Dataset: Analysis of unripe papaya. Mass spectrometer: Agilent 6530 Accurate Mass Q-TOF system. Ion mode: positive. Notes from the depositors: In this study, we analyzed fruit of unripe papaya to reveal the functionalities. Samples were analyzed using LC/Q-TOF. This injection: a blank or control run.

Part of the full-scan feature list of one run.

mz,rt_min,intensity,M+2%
239.129,28.28,2.9e3,-
924.015,28.55,2.6e3,-
122.054,28.57,6.4e3,-
121.051,28.60,7.7e4,-
922.010,28.60,6.5e4,-
112.121,28.69,2.5e3,-
69.070,28.70,4.9e3,-
217.179,28.70,3.9e3,-
199.169,28.70,3.0e4,2
111.117,28.70,2.4e4,-
163.038,28.85,4.8e3,-
237.112,28.85,2.9e3,-
261.110,28.87,3.2e3,-
163.069,28.88,3.3e3,-
122.053,28.94,5.7e3,-
121.051,28.98,7.5e4,-
922.010,28.98,6.0e4,-
195.102,29.02,9.9e3,-
167.071,29.03,2.9e3,-
231.159,29.04,3.9e3,-
163.075,29.06,5.3e3,-
122.053,29.08,6.1e3,-
121.139,29.33,4.4e3,-
922.010,29.35,5.9e4,-
121.051,29.36,8.1e4,-
304.299,29.36,1.4e4,-
239.129,29.43,3.1e3,-
221.116,29.45,4.8e3,-
200.201,29.50,3.5e3,-
923.012,29.54,1.4e4,-
330.334,29.60,2.9e3,-
114.091,29.62,3.3e3,-
449.328,29.71,2.7e3,-
922.010,29.71,6.6e4,-
121.051,29.74,8.8e4,-
427.316,29.79,4.1e3,-
149.059,29.85,4.7e3,-
267.159,29.86,1.1e4,-
284.185,29.89,2.8e3,-
405.301,29.92,5.5e3,-
239.129,29.96,2.7e3,-
748.541,30.01,5.6e3,12
704.514,30.10,1.1e4,-
158.968,30.10,2.7e3,-
121.051,30.11,8.6e4,-
922.010,30.11,6.0e4,4
705.518,30.12,4.6e3,-
660.488,30.21,2.2e4,-
617.466,30.31,1.0e4,-
616.462,30.32,2.8e4,-
121.139,30.33,4.2e3,-
572.436,30.43,3.5e4,-
573.439,30.44,1.2e4,-
121.051,30.47,8.7e4,-
207.173,30.48,3.2e3,-
922.010,30.50,6.3e4,-
122.053,30.50,6.5e3,-
528.410,30.55,3.9e4,-
511.384,30.55,3.0e3,-
530.418,30.56,3.0e3,-
402.357,30.60,3.8e3,-
239.129,30.61,3.2e3,-
484.384,30.65,4.1e4,-
467.357,30.65,3.5e3,-
542.425,30.73,2.6e3,-
440.358,30.77,3.8e4,-
441.360,30.78,9.8e3,-
423.331,30.78,4.6e3,-
923.012,30.83,1.2e4,-
379.305,30.87,6.3e3,-
396.332,30.87,3.8e4,-
121.051,30.88,9.5e4,-
922.010,30.88,6.0e4,-
397.335,30.89,8.2e3,-
327.078,30.89,8.9e3,-
924.015,30.94,2.5e3,-
498.399,30.95,3.0e3,-
335.279,30.96,1.3e4,-
352.305,30.97,2.3e4,4
309.282,30.99,3.0e3,-
336.289,30.99,2.6e3,-
308.279,31.01,1.4e4,-
291.252,31.01,1.1e4,-
122.053,31.03,7.1e3,-
121.139,31.04,4.4e3,-
454.373,31.05,3.2e3,-
269.209,31.07,3.3e3,-
247.226,31.08,1.0e4,-
264.253,31.08,4.5e3,-
923.012,31.08,1.2e4,-
239.129,31.14,3.1e3,-
410.346,31.19,3.3e3,-
121.139,31.20,4.6e3,-
922.010,31.23,6.5e4,-
272.258,31.25,3.0e3,-
121.051,31.26,9.7e4,-
332.330,31.40,6.9e3,-
366.320,31.40,2.8e3,-
239.128,31.41,3.1e3,-
284.331,31.43,1.2e4,-
923.012,31.44,1.2e4,-
285.333,31.46,2.6e3,-
121.139,31.58,4.8e3,-
121.051,31.63,1.0e5,-
922.010,31.63,6.1e4,-
261.241,31.65,3.7e3,-
239.128,31.65,3.1e3,-
121.139,31.67,4.9e3,-
239.130,31.77,2.9e3,-
358.367,31.80,7.6e3,-
556.441,31.84,3.0e3,-
343.154,31.97,4.9e3,-
923.012,31.99,1.3e4,-
121.051,32.02,1.1e5,-
922.010,32.02,6.5e4,-
259.189,32.03,2.8e3,-
923.012,32.12,1.3e4,-
261.110,32.12,3.8e3,-
512.414,32.13,3.1e3,-
163.075,32.14,1.2e4,-
365.136,32.14,5.6e3,-
343.153,32.14,9.1e3,-
360.180,32.14,2.8e3,-
239.130,32.18,2.7e3,-
122.053,32.24,7.4e3,-
326.377,32.24,9.0e3,-
468.388,32.29,3.4e3,-
922.010,32.37,6.1e4,-
924.015,32.37,2.6e3,-
121.051,32.39,1.2e5,-
239.128,32.48,3.4e3,-
226.097,32.59,7.9e3,-
341.397,32.59,2.7e3,-
424.361,32.60,3.4e3,-
340.393,32.60,9.2e3,-
239.129,32.63,3.5e3,-
430.388,32.65,4.5e3,-
924.014,32.68,3.0e3,-
261.109,32.68,2.9e3,-
279.159,32.69,3.2e4,3
149.023,32.70,2.1e4,-
205.086,32.70,1.0e4,-
301.141,32.70,2.9e3,-
122.053,32.73,8.3e3,-
121.051,32.75,1.1e5,-
922.010,32.75,5.9e4,-
923.012,32.76,1.2e4,-
321.166,32.80,6.2e3,-
380.335,32.86,2.7e3,-
440.358,32.89,2.6e3,-
239.129,32.89,4.1e3,-
924.014,32.91,2.6e3,-
261.110,33.01,3.8e3,-
279.158,33.08,2.6e3,-
400.377,33.13,3.6e3,-
121.051,33.15,1.2e5,-
922.010,33.15,5.9e4,-
644.492,33.31,3.3e3,-
312.362,33.34,1.4e4,-
313.365,33.36,3.9e3,-
600.469,33.45,4.7e3,-
239.130,33.47,3.4e3,-
922.010,33.50,6.2e4,-
121.051,33.51,1.3e5,-
122.053,33.52,9.7e3,-
528.410,33.57,2.6e3,-
556.441,33.58,6.1e3,-
369.124,33.60,3.9e3,-
924.015,33.63,2.7e3,-
239.128,33.66,3.6e3,-
512.415,33.68,7.2e3,-
469.392,33.80,2.7e3,-
468.388,33.82,9.1e3,-
419.315,33.83,2.6e3,-
922.010,33.88,6.0e4,-
121.051,33.90,1.3e5,-
424.362,33.92,1.2e4,-
425.214,33.96,1.4e4,-
329.159,33.97,8.6e3,-
448.294,33.97,4.0e3,-
361.222,33.97,2.8e3,-
441.188,33.97,3.6e3,-
426.218,33.97,3.7e3,-
185.089,33.97,3.1e3,-
403.232,33.98,4.6e4,5
434.275,33.98,3.0e3,-
363.310,34.03,4.2e3,-
380.336,34.04,1.1e4,-
319.283,34.09,6.0e3,-
336.310,34.10,1.1e4,-
199.169,34.13,7.2e3,-
111.116,34.13,4.3e3,-
419.315,34.13,3.0e3,-
304.248,34.13,2.6e3,-
275.258,34.15,5.3e3,-
292.284,34.17,3.5e3,-
368.424,34.19,7.4e3,-
484.384,34.19,3.1e3,-
239.129,34.21,3.7e3,-
261.109,34.21,3.1e3,-
130.159,34.24,3.3e3,-
528.410,34.24,3.0e3,-
922.010,34.28,5.9e4,-
440.357,34.28,3.4e3,-
121.051,34.29,1.4e5,-
337.144,34.30,2.7e3,-
596.508,34.31,2.5e3,-
336.309,34.36,2.7e3,-
239.127,34.49,3.0e3,-
261.110,34.52,2.8e3,-
924.014,34.54,2.6e3,-
239.128,34.55,3.3e3,-
239.130,34.59,3.3e3,-
59.060,34.63,3.7e3,-
121.051,34.66,1.6e5,-
922.010,34.66,6.5e4,-
352.306,34.68,2.8e3,-
340.393,34.73,6.8e3,-
924.014,34.76,2.7e3,-
239.129,34.83,3.4e3,-
433.330,34.88,6.3e3,-
473.323,34.88,2.8e3,-
923.012,35.00,1.2e4,-
396.331,35.00,3.5e3,-
352.306,35.01,2.7e3,-
121.051,35.04,1.5e5,-
922.010,35.04,6.6e4,-
528.410,35.15,2.7e3,-
256.262,35.27,3.0e3,-
239.129,35.34,3.0e3,-
398.232,35.38,5.2e3,-
121.051,35.42,1.6e5,-
922.010,35.42,6.1e4,-
101.071,35.44,1.5e4,-
239.128,35.56,3.0e3,-
420.321,35.58,2.7e3,-
419.315,35.64,7.2e3,-
420.320,35.66,2.6e3,-
239.129,35.76,2.8e3,-
922.010,35.77,6.0e4,-
408.312,35.79,2.6e3,-
923.012,35.80,1.2e4,-
121.051,35.80,1.6e5,-
331.283,35.81,5.8e3,24
313.273,35.81,2.8e3,-
668.617,35.89,2.6e3,-
484.383,36.00,3.3e3,-
420.321,36.12,2.9e3,-
239.129,36.12,2.6e3,-
368.424,36.13,1.3e4,-
369.427,36.15,3.9e3,-
121.051,36.18,1.7e5,-
922.010,36.18,6.2e4,-
488.394,36.30,1.5e4,-
489.397,36.33,4.7e3,-
628.497,36.34,2.8e3,-
327.252,36.34,2.7e3,-
584.472,36.42,3.3e3,-
923.012,36.53,1.2e4,-
122.053,36.53,1.1e4,-
396.331,36.53,3.0e3,-
540.445,36.54,3.7e3,-
922.010,36.55,6.0e4,-
121.051,36.56,1.7e5,-
496.420,36.59,4.6e3,-
427.382,36.59,2.8e3,-
228.195,36.67,3.5e3,-
226.180,36.69,7.4e3,-
452.393,36.69,5.2e3,-
408.308,36.69,2.8e3,-
377.229,36.72,3.9e3,-
408.364,36.76,5.7e3,-
364.341,36.81,4.0e3,-
418.351,36.91,2.9e3,-
417.336,36.91,7.4e3,-
457.328,36.92,3.3e3,-
435.347,36.93,4.6e3,-
121.051,36.93,1.8e5,-
922.010,36.93,6.2e4,-
419.323,36.94,2.9e3,-
228.195,36.99,6.1e3,-
244.190,37.00,4.4e3,-
484.385,37.11,2.6e3,-
440.357,37.21,2.7e3,-
484.385,37.22,2.6e3,-
922.010,37.32,7.3e4,-
923.012,37.50,1.2e4,-
121.051,37.67,1.8e5,-
396.331,37.68,2.7e3,-
922.010,37.69,6.3e4,-
122.053,37.69,1.3e4,-
924.014,37.69,2.7e3,-
408.309,38.05,2.6e3,-
922.010,38.08,6.3e4,-
640.586,38.32,3.9e3,-
122.053,38.42,1.2e4,-
923.012,38.42,1.2e4,-
121.051,38.45,1.7e5,-
922.010,38.45,6.3e4,-
122.053,38.72,1.1e4,-
121.051,38.83,1.7e5,-
922.010,38.83,6.2e4,-
121.051,39.21,1.8e5,-
922.010,39.21,6.1e4,-
640.586,39.35,2.7e3,-
923.012,39.56,1.3e4,-
122.053,39.56,1.3e4,-
121.051,39.59,1.7e5,-
922.010,39.59,6.0e4,-
923.012,39.65,1.2e4,-
391.284,39.91,2.7e3,-
122.053,39.97,1.2e4,-
694.141,40.19,2.8e3,-
121.051,40.34,1.7e5,-
922.010,40.34,5.9e4,4
391.284,40.45,5.2e4,-
392.287,40.47,1.5e4,-
413.266,40.47,3.9e3,-
149.023,40.50,8.1e3,-
115.086,40.65,3.1e3,-
444.403,40.80,9.2e3,-
427.377,40.82,2.2e4,-
445.407,40.83,2.8e3,-
472.435,40.86,5.6e3,-
449.359,40.87,7.0e3,-
130.159,41.06,1.1e4,-
121.051,41.10,1.9e5,-
922.010,41.10,6.7e4,-
182.189,41.11,2.7e3,-
368.424,41.26,4.2e3,-
230.247,41.27,1.3e4,-
641.590,41.29,2.6e3,-
304.299,41.34,6.9e3,-
338.341,41.34,4.3e3,-
640.586,41.34,5.1e3,-
121.051,41.45,1.9e5,-
922.010,41.45,7.1e4,-
924.015,41.46,2.6e3,-
694.141,41.46,2.6e3,-
923.012,41.48,1.4e4,-
122.053,41.48,1.3e4,-
666.604,41.49,3.0e3,-
332.331,41.50,2.7e3,-
261.110,41.53,5.4e3,-
326.377,41.54,3.7e3,-
340.393,41.54,3.6e3,-
284.330,41.56,1.3e4,-
312.362,41.84,4.7e3,-
922.010,41.86,6.9e4,-
101.071,41.87,1.4e4,-
121.051,41.90,1.3e5,-
122.053,41.94,9.3e3,-
59.061,41.97,4.0e3,-
924.014,42.09,2.7e3,-
383.330,42.19,3.0e3,-
922.010,42.24,6.7e4,-
182.962,42.27,1.3e4,-
223.988,42.28,7.8e3,-
121.051,42.28,1.0e5,-
261.109,42.36,3.5e3,-
313.905,42.41,3.0e3,-
141.954,42.48,2.8e3,-
121.139,42.55,4.6e3,-
140.964,42.59,3.0e3,-
922.010,42.62,6.8e4,4
121.051,42.70,8.8e4,-
137.964,42.76,2.9e3,-
144.980,42.84,3.8e3,-
125.979,42.87,3.7e3,-
70.992,42.88,3.7e3,-
145.955,42.89,5.3e3,-
128.960,42.89,3.6e3,-
143.959,42.90,1.3e4,-
85.941,42.91,5.8e3,-
110.008,42.91,2.6e3,-
69.994,42.91,7.2e3,-
101.964,42.91,5.2e3,-
138.978,42.93,5.4e3,-
139.986,42.93,5.2e3,-
144.979,42.93,3.4e3,-
124.964,42.94,1.6e4,-
186.980,42.94,4.8e3,-
126.964,42.95,1.0e4,-
923.012,42.95,1.4e4,-
98.962,42.96,1.7e4,-
99.968,42.96,1.1e4,-
87.934,42.97,2.6e3,-
84.958,42.98,3.8e3,-
157.977,42.99,3.3e3,-
922.010,43.00,7.8e4,-
184.985,43.01,1.2e4,-
100.957,43.01,6.9e3,-
142.998,43.01,4.5e3,-
140.963,43.02,1.7e4,-
80.941,43.03,5.2e3,-
113.952,43.03,4.2e3,-
121.051,43.05,6.7e4,-
121.967,43.07,4.3e3,-
125.982,43.07,5.2e3,-
96.971,43.10,3.1e3,-
